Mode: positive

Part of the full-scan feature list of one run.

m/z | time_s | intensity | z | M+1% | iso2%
576.551 | 962 | 1.4e2 | - | - | -
222.153 | 962 | 1.4e2 | - | - | -
622.625 | 963 | 1.4e2 | - | - | -
606.603 | 964 | 1.6e2 | - | - | -
554.569 | 964 | 1.4e2 | - | - | -
550.536 | 965 | 1.5e2 | - | - | -
636.653 | 965 | 1.4e2 | - | - | -
536.525 | 965 | 1.3e2 | - | - | -
566.569 | 966 | 2.0e2 | - | - | -
562.541 | 966 | 1.3e2 | - | - | -
552.551 | 966 | 1.5e2 | - | - | -
608.617 | 967 | 1.6e2 | - | - | -
618.603 | 967 | 1.5e2 | - | - | -
636.644 | 967 | 1.3e2 | - | - | -
564.558 | 967 | 1.8e2 | - | - | -
634.630 | 968 | 1.4e2 | - | - | -
632.617 | 968 | 1.3e2 | - | - | -
596.614 | 968 | 1.2e2 | - | - | -
562.537 | 969 | 1.4e2 | - | - | -
554.577 | 969 | 1.3e2 | - | - | -
336.325 | 971 | 1.7e3 | - | - | -
337.335 | 971 | 5.4e2 | - | - | -
319.305 | 971 | 5.2e2 | - | - | -
568.579 | 971 | 1.6e2 | - | - | -
622.632 | 972 | 1.4e2 | - | - | -
636.648 | 972 | 1.3e2 | - | - | -
582.598 | 974 | 1.5e2 | 1 | 48 | -
592.580 | 976 | 1.8e2 | - | - | -
594.598 | 976 | 1.8e2 | 1 | 53 | -
634.163 | 976 | 1.8e2 | - | - | -
608.615 | 976 | 1.7e2 | - | - | -
633.158 | 976 | 2.6e2 | - | - | -
634.638 | 976 | 1.6e2 | - | - | -
596.610 | 977 | 1.2e2 | - | - | -
618.602 | 978 | 1.5e2 | - | - | -
632.611 | 978 | 1.5e2 | - | - | -
552.558 | 979 | 1.5e2 | - | - | -
648.642 | 980 | 1.3e2 | - | - | -
606.595 | 981 | 1.7e2 | - | - | -
538.539 | 981 | 1.3e2 | - | - | -
592.587 | 982 | 1.9e2 | - | - | -
608.618 | 983 | 1.5e2 | - | - | -
606.607 | 984 | 1.8e2 | - | - | -
568.583 | 984 | 1.5e2 | - | - | -
634.628 | 984 | 1.6e2 | - | - | -
550.535 | 985 | 1.2e2 | - | - | -
606.598 | 985 | 1.8e2 | - | - | -
604.582 | 987 | 1.5e2 | - | - | -
608.615 | 988 | 1.7e2 | - | - | -
620.614 | 989 | 1.8e2 | - | - | -
632.615 | 990 | 1.4e2 | - | - | -
646.616 | 991 | 1.3e2 | - | - | -
101.072 | 992 | 1.8e2 | - | - | -
538.543 | 993 | 1.3e2 | - | - | -
604.586 | 994 | 1.3e2 | - | - | -
594.599 | 994 | 1.7e2 | - | - | -
592.578 | 995 | 1.5e2 | 1 | 60 | -
618.597 | 997 | 1.4e2 | - | - | -
414.275 | 1000 | 6.7e2 | 1 | 23 | -
391.288 | 1000 | 6.6e2 | - | - | -
803.561 | 1000 | 4.7e2 | 1 | 52 | -
392.297 | 1000 | 1.8e2 | - | - | -
149.028 | 1000 | 1.7e2 | - | - | -
620.614 | 1000 | 1.5e2 | - | - | -
413.267 | 1000 | 2.0e3 | - | - | -
648.650 | 1001 | 1.3e2 | - | - | -
393.304 | 1001 | 6.8e2 | - | - | -
226.960 | 1003 | 1.6e2 | - | - | -
566.575 | 1003 | 1.4e2 | - | - | -
608.616 | 1004 | 1.6e2 | - | - | -
576.548 | 1005 | 1.2e2 | - | - | -
592.583 | 1006 | 1.7e2 | - | - | -
648.640 | 1006 | 1.4e2 | - | - | -
594.593 | 1006 | 1.6e2 | - | - | -
596.610 | 1006 | 1.3e2 | - | - | -
622.622 | 1007 | 1.5e2 | - | - | -
552.554 | 1007 | 1.4e2 | - | - | -
582.589 | 1007 | 1.3e2 | - | - | -
618.590 | 1009 | 1.4e2 | 1 | 64 | -
604.581 | 1010 | 1.5e2 | - | - | -
582.600 | 1010 | 1.4e2 | - | - | -
630.599 | 1010 | 1.3e2 | - | - | -
393.305 | 1012 | 3.6e2 | - | - | -
413.272 | 1012 | 2.3e2 | - | - | -
393.301 | 1013 | 4.1e2 | - | - | -
596.614 | 1013 | 1.4e2 | - | - | -
650.656 | 1013 | 1.2e2 | - | - | -
622.631 | 1014 | 1.7e2 | - | - | -
566.568 | 1014 | 1.5e2 | - | - | -
618.600 | 1014 | 1.4e2 | - | - | -
606.594 | 1015 | 1.8e2 | - | - | -
636.638 | 1015 | 1.3e2 | - | - | -
578.564 | 1015 | 1.6e2 | - | - | -
590.570 | 1015 | 1.5e2 | - | - | -
550.546 | 1015 | 1.2e2 | - | - | -
580.590 | 1016 | 1.7e2 | - | - | -
608.617 | 1016 | 1.6e2 | - | - | -
564.561 | 1017 | 1.5e2 | - | - | -
251.188 | 1019 | 1.5e2 | - | - | -
340.363 | 1019 | 3.9e2 | - | - | -
697.668 | 1019 | 3.7e2 | 1 | 53 | -
360.329 | 1019 | 3.3e2 | - | - | -
675.679 | 1020 | 7.1e3 | 1 | 46 | 11
338.888 | 1020 | 2.5e3 | - | - | -
338.775 | 1020 | 1.5e3 | - | - | -
406.330 | 1020 | 6.6e2 | 1 | 23 | -
338.617 | 1020 | 4.2e2 | - | - | -
322.323 | 1020 | 4.0e2 | - | - | -
228.200 | 1020 | 2.4e2 | - | - | -
303.310 | 1020 | 2.0e2 | - | - | -
266.179 | 1020 | 2.6e2 | - | - | -
649.656 | 1020 | 1.4e2 | - | - | -
250.179 | 1021 | 7.7e2 | - | - | -
312.328 | 1021 | 6.6e2 | 1 | 24 | -
576.553 | 1023 | 1.7e2 | - | - | -
582.594 | 1023 | 1.7e2 | - | - | -
548.525 | 1023 | 1.3e2 | 1 | 55 | -
564.552 | 1023 | 2.0e2 | - | - | -
610.621 | 1023 | 1.7e2 | - | - | -
550.533 | 1023 | 1.5e2 | - | - | -
618.595 | 1024 | 1.9e2 | - | - | -
664.672 | 1024 | 1.5e2 | - | - | -
594.601 | 1024 | 2.5e2 | - | - | -
634.629 | 1024 | 2.1e2 | - | - | -
660.647 | 1024 | 1.7e2 | - | - | -
616.577 | 1024 | 1.5e2 | - | - | -
637.636 | 1024 | 1.4e2 | - | - | -
688.676 | 1024 | 1.3e2 | - | - | -
648.649 | 1025 | 1.9e2 | - | - | -
662.662 | 1025 | 1.6e2 | - | - | -
630.603 | 1025 | 1.4e2 | - | - | -
602.569 | 1025 | 1.4e2 | - | - | -
638.645 | 1025 | 1.5e2 | - | - | -
595.595 | 1025 | 1.4e2 | - | - | -
548.522 | 1025 | 1.4e2 | - | - | -
596.612 | 1026 | 2.0e2 | - | - | -
430.917 | 1026 | 1.4e2 | - | - | -
666.674 | 1026 | 1.3e2 | - | - | -
606.602 | 1026 | 2.2e2 | - | - | -
604.586 | 1026 | 1.9e2 | - | - | -
648.639 | 1026 | 1.7e2 | - | - | -
624.635 | 1026 | 1.6e2 | - | - | -
554.562 | 1027 | 1.3e2 | - | - | -
608.612 | 1027 | 2.3e2 | - | - | -
566.572 | 1027 | 2.0e2 | - | - | -
593.581 | 1027 | 1.4e2 | - | - | -
621.616 | 1027 | 1.4e2 | - | - | -
607.595 | 1027 | 1.3e2 | - | - | -
538.538 | 1028 | 1.6e2 | - | - | -
685.443 | 1029 | 1.7e3 | 1 | 43 | 11
763.531 | 1029 | 6.8e2 | - | - | -
764.542 | 1029 | 6.4e2 | 1 | 35 | -
663.466 | 1029 | 5.6e2 | 1 | 49 | -
708.524 | 1029 | 4.3e2 | 1 | 55 | -
750.532 | 1029 | 3.1e2 | 1 | 51 | 20
590.567 | 1029 | 1.8e2 | - | - | -
540.550 | 1029 | 1.3e2 | - | - | -
619.599 | 1029 | 1.3e2 | - | - | -
609.620 | 1029 | 1.3e2 | - | - | -
554.573 | 1029 | 1.2e2 | - | - | -
742.504 | 1029 | 7.1e2 | 1 | 53 | 13
694.508 | 1029 | 6.1e2 | 1 | 53 | -
595.589 | 1029 | 1.4e2 | - | - | -
158.972 | 1029 | 1.3e2 | - | - | -
582.597 | 1030 | 1.7e2 | - | - | -
674.660 | 1030 | 1.5e2 | - | - | -
632.611 | 1031 | 1.9e2 | - | - | -
650.656 | 1031 | 1.8e2 | - | - | -
638.656 | 1031 | 1.4e2 | - | - | -
590.570 | 1032 | 1.9e2 | - | - | -
609.607 | 1032 | 1.5e2 | - | - | -
690.693 | 1032 | 1.3e2 | - | - | -
633.608 | 1032 | 1.3e2 | - | - | -
606.599 | 1032 | 2.4e2 | - | - | -
552.550 | 1032 | 1.9e2 | - | - | -
635.623 | 1032 | 1.5e2 | - | - | -
645.619 | 1032 | 1.3e2 | - | - | -
538.535 | 1033 | 1.6e2 | - | - | -
568.576 | 1034 | 1.7e2 | - | - | -
637.644 | 1034 | 1.3e2 | - | - | -
620.613 | 1034 | 2.3e2 | - | - | -
579.560 | 1034 | 1.4e2 | - | - | -
608.614 | 1035 | 2.3e2 | - | - | -
623.621 | 1035 | 1.3e2 | - | - | -
678.679 | 1035 | 1.3e2 | - | - | -
567.562 | 1035 | 1.2e2 | - | - | -
616.586 | 1035 | 1.3e2 | - | - | -
672.637 | 1035 | 1.3e2 | - | - | -
594.596 | 1036 | 2.3e2 | - | - | -
644.613 | 1036 | 1.5e2 | - | - | -
540.550 | 1036 | 1.3e2 | - | - | -
649.642 | 1036 | 1.3e2 | - | - | -
605.581 | 1036 | 1.3e2 | - | - | -
652.665 | 1037 | 1.5e2 | - | - | -
662.661 | 1037 | 1.9e2 | 1 | 58 | 83
576.548 | 1037 | 1.8e2 | - | - | -
638.651 | 1037 | 1.5e2 | - | - | -
421.333 | 1038 | 2.9e2 | - | - | -
536.522 | 1038 | 1.5e2 | - | - | -
566.564 | 1038 | 2.0e2 | - | - | -
610.628 | 1038 | 1.9e2 | - | - | -
550.536 | 1038 | 1.7e2 | - | - | -
633.609 | 1038 | 1.5e2 | - | - | -
602.571 | 1038 | 1.3e2 | - | - | -
338.350 | 1038 | 1.3e2 | - | - | -
562.538 | 1039 | 1.5e2 | - | - | -
623.628 | 1039 | 1.3e2 | - | - | -
226.958 | 1039 | 2.6e2 | - | - | -
676.671 | 1039 | 1.6e2 | - | - | -
524.517 | 1039 | 1.3e2 | - | - | -
554.564 | 1040 | 1.5e2 | - | - | -
688.669 | 1040 | 1.4e2 | - | - | -
578.569 | 1040 | 2.0e2 | 1 | 60 | -
548.520 | 1040 | 1.3e2 | - | - | -
592.582 | 1041 | 2.3e2 | - | - | -
602.562 | 1041 | 1.4e2 | - | - | -
605.573 | 1041 | 1.3e2 | - | - | -
550.534 | 1041 | 1.6e2 | - | - | -
637.634 | 1041 | 1.5e2 | - | - | -
593.577 | 1042 | 1.3e2 | - | - | -
634.629 | 1043 | 2.2e2 | - | - | -
622.630 | 1043 | 2.1e2 | - | - | -
646.630 | 1043 | 2.0e2 | - | - | -
596.606 | 1043 | 1.7e2 | 1 | 50 | -
624.641 | 1043 | 1.7e2 | - | - | -
690.681 | 1043 | 1.3e2 | - | - | -
552.559 | 1044 | 1.8e2 | - | - | -
616.581 | 1044 | 1.6e2 | - | - | -
607.600 | 1044 | 1.6e2 | - | - | -
604.583 | 1045 | 1.9e2 | - | - | -
650.650 | 1045 | 1.8e2 | - | - | -
624.633 | 1045 | 1.6e2 | - | - | -
633.604 | 1045 | 1.3e2 | - | - | -
632.614 | 1046 | 1.9e2 | - | - | -
596.614 | 1046 | 1.7e2 | - | - | -
618.589 | 1046 | 1.9e2 | - | - | -
158.971 | 1046 | 1.3e2 | - | - | -
580.576 | 1047 | 1.9e2 | - | - | -
590.566 | 1047 | 1.9e2 | - | - | -
608.603 | 1047 | 2.2e2 | - | - | -
644.611 | 1047 | 1.4e2 | - | - | -
581.577 | 1047 | 1.3e2 | - | - | -
579.559 | 1047 | 1.2e2 | - | - | -
538.541 | 1048 | 1.5e2 | - | - | -
540.551 | 1048 | 1.4e2 | 1 | 51 | -
607.600 | 1048 | 1.3e2 | - | - | -
593.579 | 1048 | 1.4e2 | - | - | -
659.621 | 1048 | 1.2e2 | - | - | -
564.550 | 1049 | 2.1e2 | - | - | -
664.664 | 1049 | 1.8e2 | - | - | -
605.580 | 1049 | 1.4e2 | - | - | -
622.626 | 1049 | 2.2e2 | - | - | -
580.582 | 1049 | 2.1e2 | - | - | -
636.638 | 1049 | 2.0e2 | - | - | -
666.676 | 1049 | 1.3e2 | - | - | -
618.597 | 1050 | 2.0e2 | - | - | -
578.569 | 1050 | 2.0e2 | - | - | -
648.647 | 1050 | 1.9e2 | - | - | -
596.605 | 1050 | 1.9e2 | - | - | -
676.669 | 1050 | 1.6e2 | - | - | -
588.550 | 1050 | 1.3e2 | - | - | -
582.590 | 1051 | 1.6e2 | - | - | -
638.651 | 1051 | 1.5e2 | - | - | -
635.617 | 1051 | 1.4e2 | - | - | -
538.535 | 1051 | 1.4e2 | - | - | -
536.523 | 1051 | 1.4e2 | 1 | 56 | -
637.638 | 1051 | 1.4e2 | - | - | -
594.598 | 1051 | 2.1e2 | - | - | -
566.567 | 1051 | 1.9e2 | - | - | -
607.583 | 1051 | 1.3e2 | - | - | -
552.549 | 1052 | 1.9e2 | - | - | -
688.668 | 1052 | 1.4e2 | - | - | -
602.563 | 1052 | 1.3e2 | - | - | -
550.543 | 1052 | 1.6e2 | - | - | -
595.595 | 1052 | 1.4e2 | - | - | -
591.563 | 1052 | 1.3e2 | - | - | -
636.644 | 1053 | 1.8e2 | - | - | -
630.598 | 1053 | 1.6e2 | - | - | -
568.580 | 1053 | 1.6e2 | - | - | -
678.682 | 1053 | 1.4e2 | - | - | -
606.601 | 1053 | 2.2e2 | - | - | -
564.549 | 1053 | 1.9e2 | - | - | -
590.563 | 1053 | 1.8e2 | - | - | -
660.640 | 1053 | 1.6e2 | - | - | -
647.626 | 1053 | 1.4e2 | - | - | -
144.986 | 1055 | 1.4e2 | - | - | -
702.874 | 1059 | 2.7e2 | - | - | -
770.860 | 1059 | 2.6e2 | - | - | -
430.919 | 1059 | 4.0e2 | - | - | -
566.892 | 1059 | 2.5e2 | - | - | -
838.846 | 1059 | 2.4e2 | - | - | -
498.909 | 1059 | 2.3e2 | - | - | -
362.932 | 1059 | 2.2e2 | - | - | -
226.957 | 1060 | 5.1e2 | - | - | -
158.970 | 1060 | 2.3e2 | - | - | -
906.847 | 1060 | 2.0e2 | - | - | -
974.828 | 1060 | 1.8e2 | - | - | -
1042.817 | 1060 | 1.6e2 | - | - | -
650.658 | 1060 | 1.4e2 | - | - | -
634.885 | 1060 | 2.5e2 | - | - | -
430.915 | 1061 | 3.5e2 | - | - | -
362.933 | 1061 | 2.1e2 | - | - | -
652.652 | 1061 | 1.3e2 | - | - | -
1110.810 | 1061 | 1.2e2 | - | - | -
576.549 | 1063 | 1.3e2 | - | - | -
622.625 | 1064 | 1.9e2 | - | - | -
624.634 | 1064 | 1.5e2 | - | - | -
554.560 | 1064 | 1.4e2 | - | - | -
550.535 | 1064 | 1.4e2 | - | - | -
650.656 | 1065 | 1.8e2 | - | - | -
568.578 | 1065 | 1.4e2 | - | - | -
646.632 | 1065 | 1.6e2 | - | - | -
638.647 | 1065 | 1.4e2 | - | - | -
582.589 | 1065 | 1.4e2 | - | - | -
658.631 | 1065 | 1.3e2 | - | - | -
538.538 | 1065 | 1.3e2 | - | - | -
676.674 | 1065 | 1.3e2 | - | - | -
605.578 | 1065 | 1.3e2 | - | - | -
649.632 | 1065 | 1.2e2 | - | - | -
648.645 | 1066 | 1.8e2 | - | - | -
610.626 | 1066 | 1.6e2 | - | - | -
702.876 | 1066 | 1.5e2 | - | - | -
674.656 | 1066 | 1.4e2 | - | - | -
672.641 | 1066 | 1.4e2 | - | - | -
634.627 | 1066 | 1.9e2 | - | - | -
594.595 | 1066 | 1.9e2 | 1 | 61 | -
552.551 | 1066 | 1.7e2 | - | - | -
564.555 | 1066 | 1.5e2 | - | - | -
593.586 | 1066 | 1.3e2 | - | - | -
144.987 | 1067 | 1.9e2 | - | - | -
634.636 | 1068 | 1.9e2 | - | - | -
103.960 | 1069 | 1.3e2 | - | - | -
303.884 | 1069 | 3.1e2 | - | - | -
102.510 | 1069 | 1.8e2 | - | - | -
308.897 | 1069 | 1.6e2 | - | - | -
306.896 | 1069 | 1.3e2 | - | - | -
223.996 | 1070 | 1.5e2 | - | - | -
465.264 | 1070 | 1.4e2 | - | - | -
182.977 | 1070 | 3.8e2 | - | - | -
172.981 | 1070 | 1.5e2 | - | - | -
270.893 | 1070 | 1.3e2 | - | - | -
128.955 | 1071 | 2.7e2 | - | - | -
110.019 | 1073 | 3.2e2 | - | - | -
186.966 | 1073 | 2.0e2 | - | - | -
241.890 | 1073 | 2.2e2 | - | - | -
111.981 | 1074 | 1.4e2 | - | - | -
131.934 | 1074 | 2.5e2 | - | - | -
199.983 | 1075 | 1.6e2 | - | - | -
158.965 | 1075 | 5.4e2 | - | - | -
258.891 | 1075 | 2.6e2 | - | - | -
141.960 | 1076 | 8.6e2 | - | - | -
182.990 | 1076 | 3.2e2 | - | - | -
287.896 | 1076 | 1.7e2 | - | - | -
234.951 | 1079 | 1.9e2 | - | - | -
154.994 | 1079 | 2.7e2 | - | - | -
130.970 | 1080 | 2.7e2 | - | - | -
193.928 | 1080 | 1.4e2 | - | - | -
334.875 | 1081 | 1.3e2 | - | - | -
113.963 | 1082 | 7.9e2 | - | - | -
246.871 | 1083 | 1.4e2 | - | - | -
